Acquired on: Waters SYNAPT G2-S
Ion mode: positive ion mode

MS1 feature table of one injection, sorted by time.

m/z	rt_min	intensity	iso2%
289.068	12.69	3.5e2	-
202.135	12.69	2.6e2	-
232.169	12.69	2.4e2	-
509.199	12.69	2.4e2	-
663.452	12.77	1.3e3	-
138.103	12.77	1.2e3	-
137.108	12.77	9.4e2	-
150.103	12.77	7.7e2	-
152.083	12.77	4.3e2	-
178.135	12.77	4.1e2	-
359.204	12.77	4.0e2	-
279.192	12.77	3.9e2	-
329.230	12.77	3.4e2	-
104.071	12.77	3.2e2	-
299.184	12.77	2.9e2	-
165.139	12.77	2.8e2	-
110.072	12.83	1.0e3	-
354.284	12.83	9.5e2	-
331.208	12.83	7.1e2	-
189.052	12.83	4.2e2	-
166.109	12.83	4.1e2	-
118.066	12.83	3.8e2	-
305.156	12.83	3.4e2	-
425.133	12.83	2.8e2	-
832.683	12.83	2.5e2	-
257.100	12.83	2.5e2	-
180.113	12.89	5.7e2	-
136.088	12.89	5.1e2	-
421.146	12.89	4.8e2	-
393.295	12.89	4.7e2	-
107.967	12.89	4.6e2	-
214.111	12.89	3.0e2	-
126.066	12.89	2.8e2	-
465.168	12.89	2.5e2	-
286.310	12.89	2.2e2	-
383.316	12.89	2.0e2	-
273.094	12.97	1.6e3	-
123.941	12.97	6.6e2	-
289.125	12.97	5.5e2	-
114.092	12.97	4.4e2	-
293.171	12.97	4.0e2	-
333.334	12.97	3.4e2	-
164.107	12.97	3.1e2	-
155.155	12.97	2.5e2	-
162.103	13.02	9.4e2	-
109.076	13.02	8.2e2	-
355.285	13.02	6.4e2	-
226.159	13.02	5.5e2	-
150.977	13.02	4.5e2	-
355.278	13.02	4.2e2	-
259.151	13.02	3.3e2	-
401.140	13.02	2.8e2	-
114.894	13.10	3.9e2	-
818.664	13.10	2.6e2	-
469.328	13.10	2.3e2	-
213.110	13.16	1.8e3	-
216.923	13.16	1.3e3	-
112.896	13.16	1.0e3	-
234.894	13.16	7.8e2	-
264.844	13.16	4.7e2	-
531.864	13.16	4.6e2	-
336.838	13.16	4.1e2	-
819.790	13.16	3.8e2	-
733.534	13.16	3.5e2	-
251.047	13.16	3.4e2	-
468.804	13.16	2.8e2	-
144.983	13.24	2.3e3	-
105.954	13.24	2.2e3	-
514.873	13.24	2.2e3	-
483.178	13.24	2.1e3	-
666.821	13.24	2.0e3	-
802.795	13.24	2.0e3	-
598.834	13.24	1.8e3	-
232.897	13.24	1.8e3	-
530.848	13.24	1.8e3	-
310.912	13.24	1.7e3	-
274.873	13.24	1.7e3	-
420.884	13.24	1.5e3	-
436.858	13.24	1.4e3	-
248.870	13.24	1.4e3	-
190.912	13.24	1.3e3	-
682.796	13.24	1.3e3	-
368.870	13.24	1.3e3	-
352.897	13.24	1.3e3	-
640.820	13.24	1.2e3	-
478.834	13.24	1.2e3	-
410.849	13.24	1.2e3	-
708.803	13.24	1.1e3	-
146.981	13.24	1.1e3	-
399.177	13.24	1.1e3	-
724.781	13.24	1.0e3	-
463.875	13.24	1.0e3	-
572.832	13.24	9.4e2	-
624.845	13.24	9.2e2	-
301.076	13.24	9.2e2	-
244.923	13.24	9.0e2	-
139.915	13.24	8.8e2	-
259.914	13.24	8.7e2	-
452.833	13.24	8.7e2	-
163.098	13.24	7.9e2	-
656.795	13.24	7.4e2	-
760.820	13.24	7.3e2	-
599.846	13.24	7.0e2	-
792.769	13.24	6.3e2	-
370.868	13.24	6.3e2	-
250.869	13.24	6.0e2	-
846.702	13.24	6.0e2	-
683.810	13.24	5.6e2	-
588.805	13.24	5.4e2	-
642.816	13.24	4.6e2	-
698.774	13.24	4.6e2	-
761.568	13.24	4.6e2	-
808.733	13.24	4.5e2	-
354.894	13.24	4.5e2	-
379.914	13.24	4.5e2	-
252.875	13.24	4.4e2	-
292.072	13.24	4.4e2	-
787.588	13.24	3.9e2	-
353.209	13.24	3.8e2	-
830.727	13.24	3.7e2	-
181.095	13.24	3.5e2	-
844.779	13.30	1.8e3	-
158.096	13.30	1.8e3	-
692.833	13.30	1.2e3	-
136.113	13.30	9.3e2	-
290.074	13.30	8.8e2	-
447.899	13.30	8.3e2	-
614.811	13.30	6.8e2	-
488.872	13.30	6.5e2	-
108.081	13.30	5.5e2	-
149.082	13.30	5.1e2	-
134.097	13.30	4.3e2	-
249.048	13.30	4.0e2	-
227.126	13.30	3.8e2	-
148.087	13.36	2.0e3	-
371.162	13.36	1.9e3	-
125.072	13.36	1.9e3	-
166.098	13.36	1.8e3	-
100.112	13.36	1.5e3	-
107.061	13.36	7.9e2	-
182.962	13.44	2.7e3	-
117.960	13.44	2.5e3	-
126.960	13.44	2.4e3	-
138.972	13.44	1.9e3	-
102.955	13.44	1.5e3	-
133.063	13.44	1.3e3	-
141.936	13.44	1.1e3	-
110.009	13.44	1.0e3	-
143.981	13.44	9.3e2	-
215.888	13.44	5.9e2	-
133.929	13.50	2.7e3	-
156.891	13.50	2.2e3	-
122.964	13.50	1.8e3	-
241.883	13.50	1.4e3	-
197.916	13.50	1.3e3	-
213.889	13.50	1.2e3	-
225.911	13.50	9.7e2	-
105.964	13.50	8.2e2	-
109.960	13.50	4.9e2	-
177.958	13.50	3.8e2	-
138.963	13.58	8.3e2	-
127.979	13.58	5.5e2	-
134.943	13.58	3.3e2	-
101.986	13.58	2.7e2	-
221.894	13.58	2.1e2	-
246.861	13.63	4.4e2	-
100.932	13.63	3.4e2	-
154.992	13.63	3.2e2	-
279.088	13.63	3.2e2	-
202.895	13.63	2.5e2	-
115.979	13.71	6.3e2	-
160.965	13.71	6.0e2	-
138.960	13.71	5.7e2	-
112.980	13.71	4.0e2	-
137.947	13.71	2.9e2	-
234.943	13.71	2.4e2	-
230.867	13.71	1.6e2	-
116.975	13.77	1.1e3	-
114.964	13.77	8.9e2	-
149.957	13.77	6.5e2	-
196.411	13.77	4.9e2	-
145.931	13.77	4.6e2	-
136.464	13.77	3.9e2	-
183.961	13.77	3.0e2	-
171.419	13.77	2.9e2	-
244.915	13.77	2.4e2	-
212.920	13.77	2.1e2	-
149.023	13.77	1.6e2	-
172.977	13.83	1.7e3	-
131.951	13.83	1.6e3	-
111.969	13.83	1.3e3	-
303.884	13.83	7.4e2	-
210.939	13.83	7.1e2	-
392.814	13.83	6.6e2	-
258.885	13.83	6.4e2	-
177.902	13.83	6.3e2	-
240.392	13.83	5.6e2	-
177.967	13.83	4.6e2	-
128.972	13.83	4.4e2	-
187.405	13.83	4.1e2	-
